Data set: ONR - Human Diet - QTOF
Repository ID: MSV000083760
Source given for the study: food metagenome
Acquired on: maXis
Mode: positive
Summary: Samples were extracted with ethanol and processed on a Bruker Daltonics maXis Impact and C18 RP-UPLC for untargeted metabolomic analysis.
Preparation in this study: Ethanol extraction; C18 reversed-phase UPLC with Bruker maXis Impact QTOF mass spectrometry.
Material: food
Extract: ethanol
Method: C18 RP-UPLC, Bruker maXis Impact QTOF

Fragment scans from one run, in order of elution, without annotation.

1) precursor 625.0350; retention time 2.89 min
ProductMz, abundance
477.989, 46
540.006, 118
622.029, 999
623.032, 181

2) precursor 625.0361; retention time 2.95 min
ProductMz, abundance
477.990, 42
540.006, 116
622.029, 999
623.032, 187

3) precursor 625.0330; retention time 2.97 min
ProductMz, abundance
477.989, 44
540.006, 116
622.029, 999
623.032, 181

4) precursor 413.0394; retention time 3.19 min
ProductMz, abundance
98.976, 94
127.038, 69
164.986, 999
170.997, 58
177.012, 51
182.997, 549
183.999, 57
201.008, 298
219.019, 85
225.007, 72
239.020, 44
249.008, 106
269.036, 65
327.038, 197
345.046, 75

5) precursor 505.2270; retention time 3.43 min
ProductMz, abundance
86.097, 86
163.073, 64
164.983, 69
177.034, 86
327.038, 49
335.095, 192
337.099, 49
351.047, 49
369.044, 51
396.285, 60
503.209, 64
505.224, 999

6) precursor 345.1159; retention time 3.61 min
ProductMz, abundance
98.979, 58
127.033, 69
129.101, 79
158.998, 74
177.007, 60
199.056, 58
201.007, 65
241.102, 55
259.117, 96
260.122, 62
271.042, 57
301.126, 297
345.117, 999

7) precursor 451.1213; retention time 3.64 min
ProductMz, abundance
131.049, 60
163.077, 48
185.057, 109
202.060, 155
203.068, 58
219.017, 45
271.042, 209
365.121, 226
366.120, 61
407.131, 999
408.133, 246
409.137, 67
451.121, 831

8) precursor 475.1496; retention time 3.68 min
ProductMz, abundance
158.999, 87
173.131, 90
187.077, 56
209.083, 134
227.096, 197
228.097, 115
245.106, 195
255.092, 91
269.106, 999
270.110, 187
273.108, 51
281.100, 54
283.123, 223
287.118, 483
301.130, 110
311.119, 253
431.189, 52

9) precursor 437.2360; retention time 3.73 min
ProductMz, abundance
219.035, 48
232.988, 73
235.005, 129
253.016, 51
381.093, 59
403.069, 65
437.233, 999

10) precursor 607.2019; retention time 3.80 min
ProductMz, abundance
103.053, 54
131.049, 999
132.052, 51
133.066, 52
137.059, 64
161.059, 286
163.075, 218

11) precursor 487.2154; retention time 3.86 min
ProductMz, abundance
135.116, 36
140.068, 77
283.086, 39
317.079, 39
333.082, 58
335.094, 169
403.158, 219
404.158, 43
419.185, 35
467.186, 45
487.213, 999

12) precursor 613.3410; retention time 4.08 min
ProductMz, abundance
85.029, 40
133.064, 54
137.060, 261
145.049, 36
151.075, 53
163.075, 168
203.108, 58
211.151, 25
219.104, 21
229.083, 25
295.131, 56
327.160, 95
327.199, 21
328.162, 23
613.340, 999

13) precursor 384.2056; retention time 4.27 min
ProductMz, abundance
129.103, 146
159.005, 135
384.204, 999

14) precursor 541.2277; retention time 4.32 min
ProductMz, abundance
245.063, 164
275.160, 80
289.053, 213
293.103, 39
293.168, 60
294.179, 63
455.221, 284
456.228, 69
479.222, 106
480.239, 46
497.236, 621
498.236, 98
499.240, 73
541.225, 999

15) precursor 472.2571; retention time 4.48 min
ProductMz, abundance
133.083, 75
144.076, 37
177.113, 45
239.985, 36
280.920, 35
335.097, 81
469.237, 82
469.758, 44
472.256, 999

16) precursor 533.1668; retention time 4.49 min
ProductMz, abundance
130.038, 46
135.000, 42
137.061, 63
147.043, 117
149.062, 86
150.067, 131
161.060, 303
162.068, 999
163.042, 55
163.072, 121
177.056, 103
178.061, 85
291.063, 54
292.072, 45
311.091, 130
323.090, 515
324.093, 136
341.102, 146

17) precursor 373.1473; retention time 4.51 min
ProductMz, abundance
212.918, 70
229.916, 74
243.948, 52
247.931, 104
269.134, 117
297.993, 61
329.155, 209
330.165, 67
355.957, 75
373.146, 999

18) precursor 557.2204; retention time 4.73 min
ProductMz, abundance
203.053, 999
223.026, 183
225.992, 50
241.033, 186
299.076, 255
317.087, 87
339.177, 814
340.181, 153
341.185, 50
359.099, 80
377.104, 904
378.108, 184
421.096, 904
422.095, 260
435.219, 62
471.217, 67
513.229, 355
514.233, 103
557.219, 924

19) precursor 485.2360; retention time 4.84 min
ProductMz, abundance
161.060, 27
203.052, 30
331.105, 39
339.177, 42
347.094, 84
349.110, 216
355.147, 32
485.234, 999

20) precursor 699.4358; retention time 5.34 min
ProductMz, abundance
269.106, 45
351.185, 67
367.180, 45
369.196, 999
370.197, 235
387.206, 932
388.209, 192
699.435, 218

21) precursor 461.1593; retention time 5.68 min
ProductMz, abundance
121.029, 999
122.034, 92
137.062, 46
203.087, 63
231.081, 110
248.082, 132
249.088, 59
260.086, 56
263.106, 158
276.080, 77
277.088, 48
291.101, 589
292.106, 174
308.105, 64
323.127, 436
324.131, 64

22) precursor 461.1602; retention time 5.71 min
ProductMz, abundance
121.029, 999
122.032, 63
137.060, 43
199.074, 66
203.085, 50
231.080, 126
248.081, 95
260.082, 62
263.105, 149
264.109, 46
276.081, 104
277.086, 63
291.100, 522
292.106, 156
293.084, 93
308.105, 100
323.127, 391

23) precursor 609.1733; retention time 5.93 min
ProductMz, abundance
103.053, 56
105.070, 42
121.029, 525
131.049, 999
132.054, 117
133.065, 142
149.060, 303
161.061, 502
162.061, 89
163.075, 423
185.057, 152
293.116, 71
471.140, 101
609.169, 74

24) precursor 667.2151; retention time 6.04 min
ProductMz, abundance
121.028, 71
137.062, 66
323.125, 145
391.152, 51
475.989, 69
483.136, 56
529.180, 101
622.031, 999
623.035, 117
667.221, 265

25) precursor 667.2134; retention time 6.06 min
ProductMz, abundance
121.028, 146
199.073, 62
291.104, 69
323.125, 197
324.132, 52
391.153, 119
461.149, 42
483.145, 159
484.142, 64
485.154, 59
529.183, 144
530.187, 72
622.029, 839
623.038, 137
667.214, 999

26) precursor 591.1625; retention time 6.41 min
ProductMz, abundance
107.050, 250
121.029, 115
131.051, 213
143.003, 65
161.061, 83
178.123, 83
184.050, 181
185.051, 53
187.077, 214
215.088, 54
233.095, 203
261.091, 686
262.096, 276
278.091, 130
293.118, 999
294.122, 171
295.124, 54
315.100, 305
316.100, 54
437.196, 112
438.193, 156
453.129, 170

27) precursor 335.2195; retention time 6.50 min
ProductMz, abundance
109.101, 55
117.070, 37
147.116, 48
181.055, 41
185.049, 41
195.098, 74
199.065, 104
211.064, 133
213.079, 39
217.078, 41
223.066, 135
229.072, 59
241.075, 202
242.079, 55
247.085, 86
259.083, 54
335.219, 999

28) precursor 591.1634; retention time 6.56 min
ProductMz, abundance
109.066, 49
121.029, 95
137.060, 999
138.062, 51
161.058, 398
162.065, 173
169.065, 459
170.065, 54
233.098, 150
244.089, 66
261.091, 989
262.097, 209
263.105, 69
265.124, 98
284.082, 69
293.117, 655
294.121, 117
295.121, 53
315.099, 388
316.103, 86
453.131, 65

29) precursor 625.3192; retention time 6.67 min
ProductMz, abundance
463.267, 43
477.989, 49
540.006, 123
558.016, 42
622.029, 999
623.032, 281

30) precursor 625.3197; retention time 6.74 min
ProductMz, abundance
477.989, 56
540.006, 130
558.017, 45
622.029, 999
623.031, 275

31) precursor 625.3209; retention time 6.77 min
ProductMz, abundance
477.991, 46
540.006, 119
558.016, 42
622.029, 999
623.032, 278

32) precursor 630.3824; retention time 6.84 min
ProductMz, abundance
314.669, 26
315.163, 198
316.166, 39
317.176, 27
333.175, 378
334.180, 63
339.190, 118
351.184, 44
352.193, 31
450.321, 37
465.280, 54
466.285, 31
612.371, 36
627.333, 41
630.383, 999

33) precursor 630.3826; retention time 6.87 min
ProductMz, abundance
315.165, 598
316.159, 100
317.207, 50
333.176, 522
334.179, 165
335.183, 57
335.217, 55
339.189, 414
340.202, 46
351.185, 354
352.188, 68
369.192, 52
612.363, 68
630.382, 999

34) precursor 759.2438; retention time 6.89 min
ProductMz, abundance
121.030, 129
137.061, 377
161.060, 183
199.076, 149
289.086, 146
290.093, 83
297.113, 137
307.098, 70
321.111, 363
322.119, 312
323.126, 104
359.123, 63
391.132, 62
419.126, 203
420.132, 124
423.161, 128
436.130, 101
451.154, 999
452.158, 411
455.186, 64
483.178, 559
484.184, 171

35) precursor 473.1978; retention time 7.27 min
ProductMz, abundance
136.931, 412
154.943, 150
171.115, 50
172.953, 73
174.953, 56
192.958, 210
210.969, 386
212.982, 111
228.981, 119
269.109, 50
319.195, 314
335.188, 63
337.206, 446
338.211, 110
351.189, 78
399.158, 152
417.171, 95
455.189, 730
456.189, 189
473.197, 999

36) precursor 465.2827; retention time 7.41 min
ProductMz, abundance
405.230, 30
465.281, 999

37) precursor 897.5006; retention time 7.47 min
ProductMz, abundance
437.208, 58
455.216, 235
456.221, 45
457.230, 211
897.496, 999

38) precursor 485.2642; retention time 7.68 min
ProductMz, abundance
91.054, 24
107.090, 25
148.998, 389
223.036, 60
337.274, 182
338.272, 43
377.266, 165
378.275, 38
439.221, 76
464.218, 26
485.262, 999

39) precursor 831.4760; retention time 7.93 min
ProductMz, abundance
184.072, 54
575.245, 52
659.358, 101
669.423, 59
831.474, 999

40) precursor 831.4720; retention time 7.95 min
ProductMz, abundance
437.200, 33
659.370, 33
669.416, 43
831.472, 999

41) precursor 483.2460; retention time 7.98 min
ProductMz, abundance
124.938, 133
142.947, 31
170.979, 379
198.976, 31
229.140, 30
302.213, 26
437.204, 647
438.206, 203
439.209, 33
455.220, 40
483.246, 999

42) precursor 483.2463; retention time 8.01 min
ProductMz, abundance
123.044, 22
124.937, 139
142.948, 23
170.980, 347
198.973, 22
205.022, 34
227.008, 44
302.214, 31
365.104, 22
437.203, 462
438.213, 90
483.246, 999

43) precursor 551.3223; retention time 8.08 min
ProductMz, abundance
127.039, 999
437.203, 47
483.246, 116
484.248, 47

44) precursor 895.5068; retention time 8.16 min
ProductMz, abundance
615.265, 67
683.361, 30
895.500, 999

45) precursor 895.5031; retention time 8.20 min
ProductMz, abundance
483.246, 45
615.266, 43
683.391, 48
895.500, 999

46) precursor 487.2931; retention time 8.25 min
ProductMz, abundance
148.998, 86
263.047, 441
264.049, 101
319.110, 910
320.114, 137
339.294, 77
340.291, 45
375.171, 999
376.174, 321
431.237, 126
432.240, 78

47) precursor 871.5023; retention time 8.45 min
ProductMz, abundance
615.263, 72
655.292, 32
871.500, 999

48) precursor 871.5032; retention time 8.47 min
ProductMz, abundance
519.266, 35
615.258, 45
659.359, 39
709.466, 32
810.602, 36
871.501, 999

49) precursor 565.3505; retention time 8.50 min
ProductMz, abundance
71.088, 69
85.103, 78
95.085, 95
109.103, 376
155.011, 204
155.107, 330
173.116, 51
229.143, 237
230.146, 53
239.239, 138
282.276, 69
310.318, 87
311.293, 91
313.276, 119
467.374, 999
468.377, 334
469.373, 114

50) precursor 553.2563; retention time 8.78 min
ProductMz, abundance
298.349, 57
419.182, 67
420.187, 48
550.630, 999
551.633, 503
553.258, 889

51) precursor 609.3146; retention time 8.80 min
ProductMz, abundance
124.940, 171
142.950, 98
200.949, 51
283.267, 105
353.076, 383
437.202, 210
507.381, 56
609.314, 999

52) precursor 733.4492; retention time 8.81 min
ProductMz, abundance
184.072, 150
597.326, 478
598.330, 189
599.333, 26
733.448, 999

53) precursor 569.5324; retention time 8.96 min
ProductMz, abundance
99.062, 27
101.044, 34
113.080, 68
117.038, 58
121.067, 29
131.087, 52
235.127, 27
283.260, 33
284.295, 43
299.236, 30
300.248, 30
301.205, 26
311.303, 49
313.294, 30
317.252, 105
318.254, 45
511.276, 74
551.525, 130
552.526, 92
566.626, 56
569.533, 999

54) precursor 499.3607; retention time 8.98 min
ProductMz, abundance
497.363, 133
499.362, 999

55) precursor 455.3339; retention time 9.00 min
ProductMz, abundance
283.256, 42
337.272, 52
437.205, 56
455.333, 999

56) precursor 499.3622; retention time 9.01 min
ProductMz, abundance
249.103, 51
497.360, 78
499.362, 999

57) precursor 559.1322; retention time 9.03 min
ProductMz, abundance
73.047, 19
223.060, 26
224.068, 20
225.046, 34
268.997, 18
281.049, 14
283.049, 30
285.011, 21
286.017, 13
287.006, 28
299.063, 19
301.059, 39
355.070, 17
356.078, 24
357.070, 74
358.068, 22
372.108, 13
373.091, 12
559.130, 999

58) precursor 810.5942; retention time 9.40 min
ProductMz, abundance
146.982, 148
184.074, 999
207.999, 76
587.434, 45
605.553, 59
627.535, 108
628.548, 41
673.611, 153
751.524, 101
752.536, 61
810.598, 181

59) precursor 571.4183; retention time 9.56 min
ProductMz, abundance
283.262, 60
284.295, 112
311.295, 91
312.327, 48
341.191, 40
351.184, 35
513.271, 35
568.569, 139
569.403, 37
569.569, 117
571.418, 999

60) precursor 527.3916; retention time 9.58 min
ProductMz, abundance
184.888, 31
323.167, 19
524.598, 35
525.302, 20
527.392, 999
